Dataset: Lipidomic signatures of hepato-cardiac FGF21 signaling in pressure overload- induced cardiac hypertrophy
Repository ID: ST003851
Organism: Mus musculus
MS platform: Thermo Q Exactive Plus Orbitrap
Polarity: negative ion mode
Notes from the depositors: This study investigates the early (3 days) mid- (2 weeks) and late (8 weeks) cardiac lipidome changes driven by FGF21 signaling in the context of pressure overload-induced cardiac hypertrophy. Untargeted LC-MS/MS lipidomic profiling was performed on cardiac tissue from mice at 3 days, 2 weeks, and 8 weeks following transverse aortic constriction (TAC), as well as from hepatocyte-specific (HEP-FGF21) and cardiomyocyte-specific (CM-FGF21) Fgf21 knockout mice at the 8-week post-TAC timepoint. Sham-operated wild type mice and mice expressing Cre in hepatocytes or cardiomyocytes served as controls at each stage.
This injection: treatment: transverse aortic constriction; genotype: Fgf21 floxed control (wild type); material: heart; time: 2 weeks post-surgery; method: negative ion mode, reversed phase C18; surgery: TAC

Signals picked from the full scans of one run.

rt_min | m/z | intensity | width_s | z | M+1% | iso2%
9.20 | 838.5963 | 2.1e5 | 14 | - | - | -
9.21 | 839.5641 | 2.1e5 | 27 | - | - | -
9.21 | 212.9972 | 9.4e4 | 14 | - | - | -
9.21 | 320.9982 | 8.8e4 | 14 | - | - | -
9.21 | 754.5398 | 8.6e4 | 13 | - | - | -
9.21 | 591.0283 | 7.8e4 | 10 | - | - | -
9.21 | 517.0312 | 7.3e4 | 5 | - | - | -
9.21 | 599.0350 | 6.9e4 | 34 | - | - | -
9.22 | 1003.5219 | 1.9e5 | 13 | - | - | -
9.22 | 862.5607 | 1.4e5 | 22 | - | - | -
9.22 | 159.9775 | 1.3e5 | 19 | - | - | -
9.22 | 825.4588 | 8.3e4 | 7 | - | - | -
9.22 | 190.9927 | 7.4e4 | 38 | - | - | -
9.22 | 633.0369 | 7.3e4 | 13 | - | - | -
9.22 | 561.0186 | 6.9e4 | 4 | - | - | -
9.23 | 351.0091 | 1.4e5 | 39 | - | - | -
9.23 | 1002.5231 | 1.2e5 | 10 | - | - | -
9.23 | 579.0281 | 9.6e4 | 21 | - | - | -
9.23 | 533.0427 | 9.0e4 | 38 | - | - | -
9.23 | 635.0540 | 6.6e4 | 12 | - | - | -
9.23 | 655.0599 | 6.6e4 | 6 | - | - | -
9.24 | 202.9929 | 1.0e5 | 41 | - | - | -
9.24 | 625.0500 | 7.5e4 | 38 | - | - | -
9.24 | 305.0032 | 6.6e4 | 20 | - | - | -
9.24 | 385.0316 | 6.5e4 | 5 | - | - | -
9.25 | 862.4594 | 7.1e4 | 7 | - | - | -
9.25 | 363.0295 | 6.6e4 | 7 | - | - | -
9.26 | 399.0102 | 1.2e5 | 2 | - | - | -
9.26 | 922.5802 | 1.1e5 | 10 | - | - | -
9.26 | 445.0320 | 9.7e4 | 30 | - | - | -
9.26 | 796.5770 | 9.2e4 | 9 | - | - | -
9.26 | 515.0152 | 9.1e4 | 45 | - | - | -
9.26 | 413.0257 | 8.5e4 | 13 | - | - | -
9.26 | 248.9990 | 8.4e4 | 21 | - | - | -
9.27 | 808.5509 | 1.4e5 | 17 | 1 | 55 | -
9.27 | 267.0098 | 1.3e5 | 13 | - | - | -
9.27 | 183.0064 | 8.1e4 | 22 | - | - | -
9.27 | 154.9913 | 7.8e4 | 35 | - | - | -
9.27 | 543.0100 | 7.5e4 | 8 | - | - | -
9.27 | 287.0127 | 7.5e4 | 36 | - | - | -
9.27 | 539.0350 | 7.1e4 | 27 | - | - | -
9.29 | 824.4540 | 1.3e5 | 12 | - | - | -
9.29 | 495.0289 | 1.2e5 | 8 | - | - | -
9.29 | 839.5999 | 1.1e5 | 10 | - | - | -
9.29 | 583.0398 | 9.1e4 | 40 | - | - | -
9.29 | 567.0284 | 8.9e4 | 22 | - | - | -
9.29 | 653.0443 | 7.4e4 | 4 | - | - | -
9.29 | 230.9880 | 7.0e4 | 12 | - | - | -
9.30 | 1004.5247 | 1.6e5 | 8 | - | - | -
9.30 | 844.5642 | 1.5e5 | 10 | - | - | -
9.30 | 862.5969 | 1.1e5 | 11 | - | - | -
9.30 | 675.0469 | 1.1e5 | 10 | - | - | -
9.30 | 609.0387 | 1.0e5 | 14 | - | - | -
9.30 | 222.9993 | 9.7e4 | 18 | - | - | -
9.30 | 859.6070 | 9.4e4 | 8 | - | - | -
9.30 | 431.0162 | 8.9e4 | 18 | - | - | -
9.30 | 669.0401 | 8.6e4 | 5 | - | - | -
9.30 | 367.0042 | 7.1e4 | 43 | - | - | -
9.30 | 563.0161 | 6.9e4 | 18 | - | - | -
9.31 | 833.6022 | 1.8e5 | 21 | - | - | -
9.31 | 968.5696 | 1.3e5 | 12 | - | - | -
9.31 | 152.9954 | 1.2e5 | 6 | - | - | -
9.31 | 245.0041 | 9.4e4 | 17 | - | - | -
9.31 | 212.9969 | 9.1e4 | 4 | - | - | -
9.31 | 381.0198 | 8.2e4 | 12 | - | - | -
9.31 | 597.0553 | 7.2e4 | 41 | - | - | -
9.31 | 185.0056 | 6.7e4 | 6 | - | - | -
9.32 | 541.0504 | 8.7e4 | 31 | - | - | -
9.32 | 577.0319 | 8.0e4 | 26 | - | - | -
9.32 | 791.2636 | 7.0e4 | 4 | - | - | -
9.32 | 281.0256 | 6.9e4 | 9 | - | - | -
9.32 | 298.9962 | 6.7e4 | 15 | - | - | -
9.33 | 934.4305 | 1.3e5 | 11 | - | - | -
9.33 | 941.4720 | 9.3e4 | 11 | - | - | -
9.33 | 555.0469 | 7.8e4 | 5 | - | - | -
9.33 | 491.0342 | 7.8e4 | 13 | - | - | -
9.33 | 331.0226 | 6.8e4 | 11 | - | - | -
9.33 | 625.0317 | 6.5e4 | 29 | - | - | -
9.34 | 170.9863 | 1.6e5 | 45 | - | - | -
9.34 | 477.0181 | 9.9e4 | 21 | - | - | -
9.34 | 182.9863 | 9.3e4 | 21 | - | - | -
9.34 | 235.0030 | 8.9e4 | 16 | - | - | -
9.35 | 937.4346 | 1.0e5 | 6 | - | - | -
9.35 | 339.0085 | 9.1e4 | 6 | - | - | -
9.35 | 505.0321 | 8.2e4 | 6 | - | - | -
9.35 | 247.0032 | 7.4e4 | 8 | - | - | -
9.35 | 336.9934 | 6.9e4 | 14 | - | - | -
9.36 | 317.0069 | 1.2e5 | 9 | - | - | -
9.36 | 805.5602 | 1.2e5 | 8 | - | - | -
9.37 | 231.9312 | 1.5e5 | 23 | - | - | -
9.37 | 363.0295 | 7.4e4 | 3 | - | - | -
9.38 | 202.9963 | 8.5e4 | 8 | - | - | -
9.39 | 513.0195 | 7.7e4 | 24 | - | - | -
9.40 | 197.0021 | 8.0e4 | 4 | - | - | -
9.42 | 481.0130 | 9.1e4 | 11 | - | - | -
9.42 | 299.0162 | 7.8e4 | 15 | - | - | -
9.43 | 889.5807 | 2.3e5 | 8 | - | - | -
9.43 | 795.5541 | 2.3e5 | 3 | - | - | -
9.45 | 537.0186 | 6.9e4 | 7 | - | - | -
9.46 | 791.2689 | 3.1e5 | 11 | - | - | -
